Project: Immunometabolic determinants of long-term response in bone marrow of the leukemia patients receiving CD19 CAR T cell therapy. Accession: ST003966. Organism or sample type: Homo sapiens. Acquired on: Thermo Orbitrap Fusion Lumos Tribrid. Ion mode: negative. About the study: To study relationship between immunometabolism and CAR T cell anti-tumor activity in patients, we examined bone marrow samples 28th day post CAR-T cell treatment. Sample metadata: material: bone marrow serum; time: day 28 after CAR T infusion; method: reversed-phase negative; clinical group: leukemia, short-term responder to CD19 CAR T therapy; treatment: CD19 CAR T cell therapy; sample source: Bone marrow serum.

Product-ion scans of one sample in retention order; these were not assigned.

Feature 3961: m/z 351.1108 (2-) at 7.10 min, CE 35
96.9596 | 6; 117.0339 | 1; 126.0554 | 17; 130.0503 | 13; 149.6118 | 2; 149.6217 | 3; 149.6318 | 2; 149.6410 | 1; 165.0218 | 1; 195.1130 | 4; 213.1235 | 30; 214.1267 | 2; 235.0628 | 1; 236.0708 | 4; 246.9987 | 1; 251.0815 | 3; 257.1132 | 6; 261.0658 | 2; 268.0950 | 1; 278.0685 | 9; 279.0761 | 100; 280.0795 | 11; 320.1098 | 1; 351.1095 | 16; 445.1062 | 22; 446.1095 | 3

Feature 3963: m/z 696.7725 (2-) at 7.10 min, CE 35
96.0087 | 5; 127.0508 | 9; 128.0348 | 7; 137.0716 | 8; 166.0617 | 4; 167.0456 | 10; 178.3012 | 4; 184.0721 | 11; 265.1296 | 35; 266.1329 | 14; 283.1400 | 59; 284.1432 | 23; 285.1448 | 6; 331.1403 | 7; 397.1827 | 20; 398.1855 | 12; 607.2505 | 15; 608.2533 | 20; 609.2557 | 11; 638.2637 | 6; 673.7616 | 6; 679.7613 | 7; 682.7676 | 5; 688.7672 | 60; 689.2660 | 22; 689.7705 | 6; 698.2734 | 100; 698.7748 | 26

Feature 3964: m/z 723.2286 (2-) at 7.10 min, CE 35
127.0508 | 4; 137.0715 | 3; 166.0616 | 2; 167.0458 | 3; 178.2908 | 4; 178.3013 | 5; 184.0722 | 4; 265.1299 | 18; 283.1402 | 25; 284.1439 | 2; 337.0582 | 2; 367.0331 | 1; 397.1837 | 7; 434.0753 | 2; 478.2087 | 2; 643.7002 | 3; 644.2029 | 6; 644.7050 | 2; 661.1715 | 3; 692.2252 | 2; 692.7258 | 2; 701.2305 | 8; 701.7321 | 5; 708.7219 | 2; 714.2206 | 6; 714.7222 | 12; 715.2178 | 2; 723.2263 | 100

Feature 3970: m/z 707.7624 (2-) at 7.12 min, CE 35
127.0509 | 10; 137.0716 | 13; 167.0457 | 15; 178.2989 | 21; 184.0721 | 13; 194.0930 | 7; 265.1298 | 66; 266.1331 | 21; 283.1401 | 100; 284.1434 | 28; 297.0853 | 11; 331.1400 | 6; 380.1557 | 6; 397.1832 | 40; 398.1858 | 15; 444.1533 | 8; 572.2114 | 9; 607.2505 | 6; 629.2321 | 22; 630.2343 | 21; 659.2416 | 8; 693.2565 | 8; 699.2568 | 62; 699.7571 | 38; 700.2576 | 14; 709.2631 | 63; 874.3041 | 6; 904.3146 | 9

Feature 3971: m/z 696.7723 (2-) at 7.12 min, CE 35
127.0509 | 4; 149.5755 | 4; 149.5837 | 3; 149.5928 | 4; 149.6018 | 8; 149.6109 | 14; 149.6208 | 21; 149.6306 | 15; 149.6391 | 5; 149.6484 | 4; 149.6566 | 3; 178.2998 | 5; 184.0716 | 4; 265.1294 | 10; 266.1324 | 4; 283.1397 | 13; 284.1438 | 7; 311.1126 | 3; 320.6874 | 3; 392.1058 | 3; 397.1832 | 4; 541.5413 | 3; 608.2552 | 5; 689.2687 | 22; 689.7621 | 7; 698.2736 | 100; 698.7750 | 32; 699.2719 | 5

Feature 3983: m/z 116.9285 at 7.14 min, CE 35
59.0134 | 1; 71.0497 | 1; 73.0290 | 6; 99.9252 | 100; 116.9279 | 57

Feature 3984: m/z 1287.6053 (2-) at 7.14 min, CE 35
143.1225 | 5; 210.0515 | 6; 253.0938 | 4; 270.1202 | 9; 331.1408 | 8; 384.1633 | 4; 524.3196 | 9; 542.1996 | 4; 549.3150 | 5; 566.3411 | 38; 567.3433 | 9; 591.2640 | 7; 813.3276 | 6; 843.3378 | 17; 844.3402 | 6; 873.3480 | 19; 874.3508 | 8; 925.4920 | 11; 926.4944 | 5; 1196.0543 | 4; 1202.5494 | 4; 1257.0859 | 4; 1265.5900 | 4; 1266.0909 | 5; 1278.5978 | 26; 1279.0980 | 41; 1279.5988 | 25; 1287.6011 | 100

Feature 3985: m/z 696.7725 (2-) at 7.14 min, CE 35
96.0087 | 12; 127.0509 | 12; 128.0348 | 10; 137.0716 | 11; 145.0614 | 5; 167.0458 | 16; 178.2949 | 15; 184.0722 | 12; 265.1298 | 65; 266.1330 | 21; 283.1400 | 99; 284.1434 | 32; 331.1404 | 10; 380.1560 | 15; 397.1826 | 16; 398.1864 | 6; 607.2505 | 19; 608.2532 | 27; 609.2546 | 9; 637.2617 | 13; 638.2632 | 14; 679.7545 | 14; 680.2542 | 8; 688.7599 | 100; 689.2597 | 49; 689.7620 | 17; 698.7668 | 39; 979.3467 | 8

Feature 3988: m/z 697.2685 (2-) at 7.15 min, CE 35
96.0088 | 4; 127.0509 | 6; 128.0349 | 4; 137.0716 | 6; 167.0458 | 6; 178.2980 | 3; 184.0723 | 7; 211.0355 | 3; 265.1299 | 31; 266.1331 | 3; 283.1402 | 44; 284.1435 | 5; 313.1303 | 2; 331.1408 | 5; 380.1565 | 5; 397.1833 | 10; 496.2192 | 2; 550.2290 | 2; 607.2515 | 16; 608.2540 | 5; 637.2621 | 8; 679.2531 | 5; 679.7531 | 3; 687.7654 | 11; 688.2596 | 28; 688.7602 | 20; 697.2657 | 100; 978.3477 | 3

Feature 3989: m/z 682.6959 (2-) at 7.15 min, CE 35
96.9598 | 3; 123.0448 | 2; 165.0222 | 1; 167.0345 | 8; 178.2942 | 2; 186.0880 | 1; 243.1091 | 2; 246.9911 | 17; 279.0764 | 3; 300.1308 | 2; 302.0776 | 2; 320.0883 | 2; 357.1516 | 7; 390.1287 | 2; 393.1079 | 7; 394.1108 | 1; 445.1065 | 1; 450.1313 | 1; 458.1451 | 3; 458.6469 | 1; 499.1284 | 1; 534.1496 | 2; 559.1371 | 4; 580.2033 | 1; 682.6929 | 100; 746.2319 | 4; 747.2336 | 1; 751.2659 | 3

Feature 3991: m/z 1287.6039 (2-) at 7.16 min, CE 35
143.2336 | 3; 149.6161 | 3; 149.6260 | 3; 210.0509 | 3; 270.1195 | 4; 331.1403 | 3; 524.3193 | 2; 566.3407 | 12; 567.3435 | 10; 568.3457 | 4; 843.3381 | 4; 844.3396 | 5; 845.3416 | 3; 873.3467 | 5; 874.3503 | 5; 875.3531 | 4; 926.4939 | 4; 927.4974 | 3; 1258.0901 | 4; 1267.0917 | 4; 1267.5947 | 2; 1271.0964 | 3; 1280.1016 | 29; 1280.6014 | 13; 1281.0997 | 4; 1289.1058 | 100; 1289.6063 | 54; 1290.1062 | 17

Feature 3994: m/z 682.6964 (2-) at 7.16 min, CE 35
96.9597 | 24; 123.0447 | 16; 167.0344 | 53; 168.0378 | 8; 178.2959 | 23; 186.0879 | 7; 187.0829 | 7; 243.1089 | 11; 246.9910 | 100; 247.9942 | 20; 279.0765 | 13; 300.1305 | 9; 302.0773 | 10; 320.0879 | 10; 357.1515 | 43; 358.1545 | 14; 390.1291 | 9; 393.1079 | 34; 394.1109 | 17; 458.1448 | 11; 458.6456 | 15; 534.6517 | 10; 559.1371 | 19; 560.1404 | 15; 746.2310 | 11; 747.2355 | 17; 751.2669 | 11; 752.2704 | 14

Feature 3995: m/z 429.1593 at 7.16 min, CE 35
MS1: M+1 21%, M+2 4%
96.9595 | 100; 112.9851 | 1; 319.1897 | 1; 429.1574 | 3

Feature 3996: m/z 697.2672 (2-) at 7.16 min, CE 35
96.0085 | 10; 127.0506 | 12; 128.0347 | 8; 137.0713 | 13; 149.6077 | 15; 149.6172 | 22; 149.6272 | 20; 149.6369 | 11; 149.6458 | 7; 167.0454 | 16; 184.0719 | 17; 265.1293 | 63; 266.1330 | 19; 283.1396 | 99; 284.1426 | 29; 331.1414 | 8; 380.1561 | 11; 397.1823 | 9; 607.2510 | 22; 608.2532 | 22; 637.2626 | 17; 638.2647 | 13; 679.7551 | 12; 688.7601 | 100; 689.2607 | 52; 689.7624 | 12; 978.3431 | 8; 979.3493 | 10

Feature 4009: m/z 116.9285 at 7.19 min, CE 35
59.0134 | 1; 66.9985 | 1; 71.0498 | 2; 73.0290 | 6; 99.9252 | 100; 116.9279 | 57

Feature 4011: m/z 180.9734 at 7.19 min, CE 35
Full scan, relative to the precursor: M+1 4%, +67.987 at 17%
44.9977 | 100; 49.0035 | 25; 54.0804 | 1; 61.9269 | 1; 66.9987 | 3; 67.0185 | 4; 68.9953 | 15; 90.9038 | 4; 92.9194 | 16; 92.9933 | 39; 94.9934 | 2; 104.9952 | 3; 112.9849 | 5; 130.9920 | 1; 132.9904 | 2; 136.9829 | 14; 151.9388 | 1; 152.1126 | 1; 169.9916 | 1

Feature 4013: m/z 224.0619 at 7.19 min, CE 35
42.0536 | 1; 79.9569 | 4; 89.9165 | 2; 91.9117 | 2; 96.9595 | 100; 105.8940 | 1; 119.8874 | 2; 170.9947 | 2; 224.0610 | 2

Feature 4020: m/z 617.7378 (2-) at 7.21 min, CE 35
96.0087 | 1; 127.0508 | 6; 128.0348 | 4; 137.0715 | 4; 164.0711 | 7; 166.0616 | 3; 167.0455 | 5; 178.2955 | 3; 184.0721 | 7; 185.0561 | 2; 194.0927 | 2; 211.0350 | 1; 238.0826 | 2; 256.0930 | 1; 265.1295 | 24; 283.1399 | 32; 380.1560 | 1; 397.1828 | 13; 479.1919 | 14; 590.2249 | 2; 599.7250 | 2; 608.2344 | 4; 608.7300 | 23; 609.2283 | 10; 617.7350 | 100; 706.2331 | 2; 723.2606 | 4; 820.2773 | 4

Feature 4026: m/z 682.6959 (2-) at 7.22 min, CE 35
96.9598 | 4; 123.0448 | 2; 167.0345 | 9; 178.2962 | 2; 186.0879 | 2; 187.0831 | 1; 243.1093 | 2; 246.9912 | 18; 247.9944 | 1; 279.0766 | 3; 300.1307 | 2; 302.0777 | 2; 320.0881 | 2; 357.1518 | 8; 372.6129 | 1; 390.1295 | 2; 393.1083 | 8; 450.1310 | 1; 458.1451 | 3; 499.1300 | 1; 534.1498 | 2; 559.1378 | 5; 580.2036 | 1; 639.1779 | 1; 682.6938 | 100; 746.2328 | 5; 747.2360 | 1; 751.2675 | 4

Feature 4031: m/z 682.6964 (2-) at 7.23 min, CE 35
96.9598 | 22; 123.0448 | 15; 167.0345 | 57; 168.0378 | 9; 178.2941 | 13; 243.1092 | 14; 246.9911 | 100; 247.9942 | 17; 279.0764 | 12; 300.1305 | 9; 302.0773 | 11; 320.0883 | 12; 357.1514 | 41; 358.1549 | 10; 390.1287 | 9; 393.1081 | 32; 394.1115 | 17; 458.1443 | 8; 458.6461 | 16; 499.6307 | 7; 534.6511 | 10; 559.1373 | 17; 560.1404 | 14; 639.6787 | 7; 746.2314 | 12; 747.2351 | 19; 751.2654 | 11; 752.2692 | 14

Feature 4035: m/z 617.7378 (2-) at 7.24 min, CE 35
96.0086 | 8; 127.0506 | 28; 128.0347 | 16; 137.0712 | 17; 164.0709 | 18; 166.0614 | 10; 167.0455 | 14; 178.2938 | 44; 178.3037 | 9; 184.0717 | 26; 238.0823 | 9; 265.1293 | 69; 266.1327 | 24; 283.1397 | 100; 284.1430 | 31; 397.1821 | 42; 398.1848 | 12; 479.1922 | 33; 480.1949 | 27; 498.2036 | 7; 600.2263 | 14; 608.2324 | 9; 609.2321 | 94; 609.7302 | 35; 610.2294 | 11; 619.2390 | 18; 619.2901 | 14; 821.2774 | 14

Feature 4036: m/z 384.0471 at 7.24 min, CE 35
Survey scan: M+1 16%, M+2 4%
97.9209 | 3; 101.9406 | 3; 109.0165 | 4; 112.9851 | 34; 115.0295 | 7; 132.0324 | 8; 136.9094 | 4; 143.0244 | 9; 156.0125 | 4; 163.0308 | 5; 169.8783 | 5; 176.0388 | 4; 182.0290 | 15; 183.0369 | 50; 197.8731 | 8; 202.9122 | 3; 215.8839 | 4; 216.9884 | 3; 225.8684 | 3; 254.0563 | 11; 256.0519 | 9; 268.0520 | 13; 276.0581 | 9; 277.0660 | 9; 285.0544 | 8; 288.0583 | 43; 305.0611 | 86; 320.0846 | 100

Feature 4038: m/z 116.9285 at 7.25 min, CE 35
66.9985 | 2; 71.0498 | 1; 73.0290 | 5; 99.9252 | 100; 116.9279 | 58

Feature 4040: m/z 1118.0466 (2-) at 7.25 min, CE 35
178.2925 | 16; 178.3028 | 7; 270.1194 | 10; 300.1665 | 12; 331.1404 | 7; 524.3189 | 9; 566.3401 | 41; 567.3422 | 10; 813.3281 | 8; 843.3371 | 13; 844.3395 | 7; 873.3479 | 14; 874.3506 | 6; 925.4899 | 16; 926.4941 | 7; 1050.5072 | 7; 1065.0122 | 7; 1065.5114 | 9; 1074.5160 | 7; 1096.0287 | 32; 1096.5309 | 42; 1097.0327 | 17; 1109.0381 | 7; 1109.5377 | 10; 1110.0380 | 6; 1118.0426 | 100; 1256.6758 | 29; 1257.6780 | 18

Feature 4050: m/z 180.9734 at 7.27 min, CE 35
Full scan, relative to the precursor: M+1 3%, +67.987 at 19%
44.9977 | 100; 49.0035 | 26; 66.9986 | 3; 67.0185 | 2; 68.9953 | 17; 88.0019 | 2; 90.9038 | 4; 92.9194 | 15; 92.9932 | 44; 94.9935 | 3; 98.0849 | 2; 104.9954 | 3; 112.9849 | 5; 121.1114 | 1; 129.0831 | 1; 132.9899 | 2; 136.9828 | 18

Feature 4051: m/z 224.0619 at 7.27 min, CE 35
66.9154 | 1; 79.9570 | 4; 89.9163 | 3; 91.9117 | 2; 96.9595 | 100; 107.1420 | 2; 125.1533 | 1; 153.0486 | 1; 192.9364 | 1; 224.0608 | 3

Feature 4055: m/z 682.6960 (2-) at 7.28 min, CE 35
96.9595 | 25; 123.0444 | 15; 167.0342 | 69; 168.0377 | 13; 178.2993 | 30; 243.1086 | 13; 246.9907 | 100; 247.9941 | 25; 248.9864 | 24; 279.0760 | 19; 300.1311 | 12; 302.0775 | 12; 320.0875 | 12; 357.1514 | 46; 358.1547 | 18; 393.1077 | 42; 394.1111 | 20; 395.1140 | 11; 535.1517 | 18; 559.1370 | 19; 560.1400 | 13; 561.1382 | 11; 684.6962 | 91; 746.2331 | 13; 747.2366 | 14; 748.2363 | 15; 751.2662 | 17; 752.2709 | 13

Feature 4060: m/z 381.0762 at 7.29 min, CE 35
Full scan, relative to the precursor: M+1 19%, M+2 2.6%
52.9164 | 1; 56.0406 | 1; 68.9955 | 2; 79.9569 | 83; 80.9647 | 21; 98.9561 | 2; 112.9851 | 6; 120.0450 | 2; 134.0609 | 2; 171.8027 | 1; 212.1073 | 6; 214.1240 | 2; 226.0744 | 3; 240.0897 | 6; 255.1134 | 100; 256.1169 | 5; 257.1288 | 7; 301.1180 | 2

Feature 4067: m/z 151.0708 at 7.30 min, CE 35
44.9979 | 5; 54.9834 | 4; 54.9986 | 4; 56.9203 | 4; 82.9932 | 4; 86.0509 | 39; 88.0665 | 100; 88.9463 | 4; 92.0263 | 18; 93.0342 | 6; 93.0561 | 4; 106.0770 | 67; 136.9793 | 3; 151.0701 | 11

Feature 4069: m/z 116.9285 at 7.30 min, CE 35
66.9984 | 2; 71.0498 | 2; 73.0290 | 6; 99.9252 | 100; 116.9279 | 58

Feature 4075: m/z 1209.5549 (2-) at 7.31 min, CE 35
113.0351 | 5; 134.4501 | 4; 331.1405 | 11; 374.1458 | 5; 428.1571 | 4; 474.2099 | 4; 524.3192 | 9; 542.1993 | 6; 549.3149 | 6; 566.3408 | 41; 567.3431 | 9; 591.2637 | 8; 669.2271 | 5; 687.2372 | 11; 699.2366 | 4; 717.2477 | 21; 718.2505 | 7; 925.4921 | 12; 926.4946 | 6; 1118.0052 | 5; 1124.5020 | 4; 1133.0099 | 4; 1192.0424 | 5; 1200.5476 | 29; 1201.0481 | 51; 1201.5491 | 36; 1209.5519 | 100; 1517.7604 | 4

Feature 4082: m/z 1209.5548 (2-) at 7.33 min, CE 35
113.0350 | 9; 134.5058 | 8; 178.2980 | 28; 331.1404 | 11; 332.1429 | 6; 524.3183 | 10; 525.3224 | 7; 566.3405 | 43; 567.3433 | 30; 568.3443 | 9; 591.2632 | 11; 687.2365 | 11; 688.2392 | 9; 717.2470 | 22; 718.2498 | 17; 719.2523 | 7; 926.4938 | 14; 927.4966 | 8; 1109.9985 | 7; 1118.5029 | 6; 1119.0052 | 7; 1124.9990 | 7; 1192.5383 | 8; 1201.5488 | 100; 1202.0483 | 64; 1202.5487 | 24; 1211.5543 | 87; 1519.7632 | 7

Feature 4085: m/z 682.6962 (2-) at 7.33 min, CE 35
96.9597 | 4; 123.0447 | 2; 167.0344 | 9; 178.2943 | 2; 186.0877 | 1; 187.0831 | 1; 243.1089 | 2; 246.9910 | 18; 279.0765 | 3; 300.1305 | 2; 302.0774 | 2; 320.0882 | 2; 357.1514 | 7; 390.1290 | 2; 393.1078 | 7; 450.1306 | 1; 458.1446 | 4; 458.6464 | 1; 499.1290 | 1; 534.1497 | 2; 534.6514 | 1; 559.1366 | 4; 580.2023 | 1; 660.6808 | 1; 682.6926 | 100; 746.2318 | 4; 747.2344 | 1; 751.2657 | 3

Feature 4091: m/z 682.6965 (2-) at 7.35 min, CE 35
96.9597 | 24; 123.0448 | 13; 167.0345 | 55; 178.2979 | 21; 187.0829 | 8; 243.1093 | 13; 246.9911 | 100; 247.9943 | 16; 248.9868 | 7; 279.0767 | 13; 300.1301 | 8; 302.0775 | 12; 320.0882 | 15; 357.1516 | 38; 358.1550 | 12; 390.1286 | 7; 393.1080 | 34; 394.1111 | 21; 458.6468 | 16; 459.1467 | 7; 499.6299 | 7; 534.6514 | 10; 559.1373 | 15; 560.1411 | 13; 746.2325 | 12; 747.2369 | 14; 751.2670 | 11; 752.2702 | 14

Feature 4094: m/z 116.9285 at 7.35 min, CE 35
66.9986 | 1; 71.0497 | 2; 73.0290 | 7; 99.9252 | 100; 116.9279 | 62

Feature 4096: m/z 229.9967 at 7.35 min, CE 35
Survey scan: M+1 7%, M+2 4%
65.9981 | 2; 87.0110 | 3; 105.0215 | 2; 107.0170 | 2; 113.0139 | 3; 114.0217 | 14; 115.0295 | 19; 119.0243 | 2; 130.0166 | 1; 133.9939 | 1; 135.0120 | 2; 141.0087 | 15; 147.0193 | 14; 150.0227 | 2; 161.0149 | 100; 161.9886 | 16; 162.0228 | 18; 162.9960 | 1; 178.0177 | 3; 178.9913 | 5; 182.0292 | 1; 189.9832 | 1; 209.9894 | 6; 229.9957 | 28

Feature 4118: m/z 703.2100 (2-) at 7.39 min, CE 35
96.9597 | 4; 123.0447 | 2; 149.6066 | 2; 149.6163 | 3; 149.6263 | 2; 149.6357 | 1; 165.0222 | 1; 167.0344 | 10; 213.0623 | 1; 243.1092 | 1; 246.9910 | 16; 247.9942 | 1; 279.0763 | 29; 280.0795 | 4; 300.1306 | 5; 302.0774 | 3; 320.0881 | 3; 357.1512 | 2; 390.1292 | 2; 445.1062 | 13; 446.1100 | 3; 482.1992 | 6; 512.2099 | 1; 659.6924 | 2; 681.1926 | 2; 703.2067 | 100; 787.2578 | 3; 830.2481 | 2

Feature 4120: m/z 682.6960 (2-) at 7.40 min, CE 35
96.9598 | 3; 123.0448 | 2; 167.0346 | 8; 186.0879 | 1; 187.0833 | 1; 243.1093 | 2; 246.9912 | 17; 279.0767 | 3; 300.1308 | 2; 302.0777 | 3; 320.0883 | 2; 357.1520 | 7; 390.1297 | 2; 393.1083 | 7; 450.1319 | 1; 458.1453 | 3; 499.1297 | 1; 534.1506 | 2; 559.1381 | 4; 560.1410 | 1; 580.2045 | 1; 639.1774 | 1; 660.6798 | 1; 682.6938 | 100; 746.2325 | 4; 747.2359 | 1; 751.2675 | 3; 752.2712 | 1

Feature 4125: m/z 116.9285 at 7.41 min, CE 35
66.9985 | 1; 71.0498 | 1; 73.0290 | 8; 99.9252 | 100; 116.9279 | 60

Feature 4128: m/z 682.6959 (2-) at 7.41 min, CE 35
96.9598 | 20; 123.0448 | 13; 149.6074 | 9; 149.6169 | 14; 149.6268 | 11; 167.0345 | 42; 168.0378 | 9; 243.1091 | 13; 246.9910 | 100; 247.9943 | 17; 279.0765 | 14; 300.1307 | 9; 302.0774 | 9; 320.0883 | 12; 357.1515 | 41; 358.1548 | 10; 390.1299 | 9; 393.1082 | 31; 394.1111 | 17; 458.1440 | 9; 458.6457 | 15; 534.6509 | 11; 559.1367 | 14; 560.1399 | 12; 746.2327 | 13; 747.2354 | 13; 751.2682 | 12; 752.2709 | 13

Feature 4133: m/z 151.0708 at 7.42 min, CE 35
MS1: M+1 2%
43.0605 | 3; 44.9977 | 3; 59.9852 | 4; 73.0530 | 3; 86.0509 | 38; 88.0665 | 100; 106.0770 | 74; 110.0497 | 3; 125.0091 | 4; 151.0701 | 12

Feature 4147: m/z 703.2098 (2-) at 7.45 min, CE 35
96.9595 | 4; 104.7266 | 1; 109.7613 | 1; 111.8771 | 1; 118.2496 | 2; 122.8424 | 2; 123.0446 | 3; 135.0196 | 2; 135.9029 | 2; 150.2678 | 2; 156.0715 | 2; 159.2019 | 2; 167.0341 | 8; 178.2940 | 22; 178.3037 | 4; 186.0863 | 3; 228.2297 | 2; 246.9907 | 13; 279.0760 | 27; 280.0796 | 3; 300.1305 | 4; 360.7030 | 3; 390.1282 | 5; 445.1059 | 11; 482.1997 | 4; 547.9000 | 3; 703.2070 | 100; 787.2600 | 3

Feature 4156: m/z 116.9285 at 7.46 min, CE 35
66.9985 | 1; 71.0498 | 1; 73.0290 | 7; 99.9252 | 100; 116.9279 | 55

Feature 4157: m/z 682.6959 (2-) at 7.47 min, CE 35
96.9598 | 4; 123.0448 | 2; 167.0345 | 9; 169.0616 | 1; 178.2991 | 2; 243.1092 | 2; 246.9911 | 18; 247.9945 | 1; 279.0766 | 3; 300.1305 | 2; 302.0775 | 2; 320.0878 | 2; 357.1515 | 7; 390.1292 | 1; 393.1080 | 6; 394.1110 | 1; 445.1057 | 1; 450.1312 | 1; 458.1448 | 3; 499.1293 | 1; 534.1497 | 2; 534.6516 | 1; 559.1370 | 4; 639.1765 | 1; 682.6929 | 100; 746.2321 | 4; 747.2346 | 1; 751.2655 | 4

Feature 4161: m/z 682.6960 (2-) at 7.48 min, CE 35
96.9597 | 21; 123.0447 | 13; 167.0344 | 55; 168.0377 | 7; 178.2987 | 18; 243.1095 | 9; 246.9911 | 100; 247.9942 | 22; 279.0769 | 12; 300.1308 | 11; 302.0777 | 9; 320.0878 | 11; 357.1517 | 41; 358.1549 | 14; 373.1141 | 7; 390.1296 | 9; 393.1081 | 34; 394.1111 | 16; 458.1447 | 7; 458.6464 | 16; 534.6514 | 16; 559.1378 | 15; 560.1408 | 12; 746.2327 | 14; 747.2361 | 17; 748.2326 | 7; 751.2676 | 13; 752.2706 | 15

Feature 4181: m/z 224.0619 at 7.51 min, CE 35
59.9309 | 1; 79.9570 | 4; 89.9165 | 2; 92.9953 | 2; 95.9518 | 2; 96.9595 | 100; 109.8739 | 1; 118.9673 | 1; 155.8066 | 2; 224.0610 | 5

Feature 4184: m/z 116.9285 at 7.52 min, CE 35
71.0498 | 1; 73.0291 | 6; 99.9252 | 100; 116.9279 | 57

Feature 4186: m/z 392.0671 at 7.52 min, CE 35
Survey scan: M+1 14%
57.9753 | 100; 70.8775 | 45; 81.9753 | 97; 91.0297 | 59; 121.0403 | 61; 138.8764 | 43; 142.0402 | 50; 147.8741 | 46; 180.0291 | 69; 200.9966 | 50; 249.2024 | 49; 276.0185 | 49

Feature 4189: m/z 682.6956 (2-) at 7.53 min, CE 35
96.9598 | 3; 123.0448 | 2; 167.0345 | 8; 169.0616 | 1; 178.2929 | 2; 186.0878 | 1; 187.0830 | 1; 243.1093 | 2; 246.9912 | 19; 279.0767 | 3; 300.1309 | 2; 302.0776 | 2; 320.0885 | 2; 357.1519 | 7; 390.1299 | 2; 393.1084 | 6; 410.1361 | 1; 445.1068 | 1; 450.1324 | 1; 458.1452 | 3; 458.6469 | 1; 499.1291 | 1; 534.1499 | 2; 559.1379 | 4; 580.2034 | 1; 682.6940 | 100; 746.2333 | 4; 751.2676 | 4

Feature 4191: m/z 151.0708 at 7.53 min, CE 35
60.0602 | 3; 61.9597 | 4; 80.8972 | 4; 86.0508 | 39; 88.0665 | 100; 106.0770 | 67; 107.0495 | 4

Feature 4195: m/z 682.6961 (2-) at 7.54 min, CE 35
96.9597 | 20; 123.0447 | 13; 167.0344 | 45; 168.0377 | 7; 178.2901 | 12; 178.3004 | 19; 186.0878 | 7; 243.1089 | 8; 246.9910 | 100; 247.9941 | 18; 248.9866 | 8; 279.0760 | 11; 300.1310 | 10; 302.0778 | 9; 320.0882 | 11; 357.1516 | 43; 358.1546 | 13; 393.1082 | 29; 394.1106 | 16; 458.6462 | 12; 499.6290 | 7; 534.6515 | 8; 559.1379 | 15; 560.1403 | 12; 746.2319 | 14; 747.2350 | 12; 751.2659 | 11; 752.2714 | 16
